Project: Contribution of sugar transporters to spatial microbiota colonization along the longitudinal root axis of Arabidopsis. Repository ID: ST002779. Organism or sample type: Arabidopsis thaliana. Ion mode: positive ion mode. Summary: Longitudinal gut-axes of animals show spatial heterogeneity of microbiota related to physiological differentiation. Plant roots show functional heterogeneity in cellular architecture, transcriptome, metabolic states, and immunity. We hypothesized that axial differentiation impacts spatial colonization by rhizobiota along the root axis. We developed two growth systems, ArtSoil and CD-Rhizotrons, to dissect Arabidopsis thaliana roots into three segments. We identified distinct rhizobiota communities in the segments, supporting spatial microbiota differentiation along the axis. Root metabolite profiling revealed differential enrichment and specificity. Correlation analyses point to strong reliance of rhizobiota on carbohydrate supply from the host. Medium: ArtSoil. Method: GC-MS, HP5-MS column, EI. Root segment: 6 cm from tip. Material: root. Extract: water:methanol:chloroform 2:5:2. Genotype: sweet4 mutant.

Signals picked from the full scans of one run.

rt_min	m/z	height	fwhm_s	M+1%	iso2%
8.32	98.1	3.3e3	4	-	-
8.33	194.0	5.3e3	1	-	-
8.33	228.0	1.9e3	1	26	-
8.33	89.7	1.7e3	2	-	-
8.33	193.0	1.6e3	1	-	-
8.33	110.0	9.2e3	2	-	-
8.33	242.1	2.0e3	2	-	-
8.33	210.9	1.5e3	2	-	-
8.33	336.0	4.9e3	1	21	8
8.33	241.0	2.1e3	2	-	-
8.36	155.1	3.3e3	3	-	-
8.36	113.1	5.9e3	2	-	-
8.36	112.1	2.9e3	2	-	-
8.37	144.0	2.4e3	2	-	-
8.37	217.0	2.9e3	1	-	-
8.40	140.1	3.1e3	2	-	-
8.42	142.0	1.6e3	3	-	-
8.42	209.0	1.8e3	2	20	19
8.42	105.1	1.3e4	2	-	-
8.42	128.0	1.0e4	2	-	-
8.42	159.1	9.9e3	2	-	-
8.42	64.0	9.5e3	2	-	-
8.42	133.1	9.0e3	3	-	-
8.42	129.0	7.9e3	2	-	-
8.42	118.0	4.4e3	4	-	-
8.42	104.1	3.6e3	2	-	-
8.42	63.0	3.1e3	2	-	-
8.42	102.0	2.7e3	3	-	-
8.42	89.0	2.7e3	2	-	-
8.43	145.1	8.2e3	1	-	-
8.43	160.1	3.4e3	2	-	-
8.43	143.0	2.4e3	2	-	-
8.43	173.0	1.4e3	1	-	-
8.44	114.1	1.7e3	2	-	-
8.44	112.1	2.0e3	3	-	-
8.45	103.0	7.5e3	3	-	-
8.45	144.0	6.8e3	1	-	-
8.45	113.1	6.3e3	3	-	-
8.45	146.1	5.9e3	1	-	-
8.45	100.0	5.0e3	2	-	-
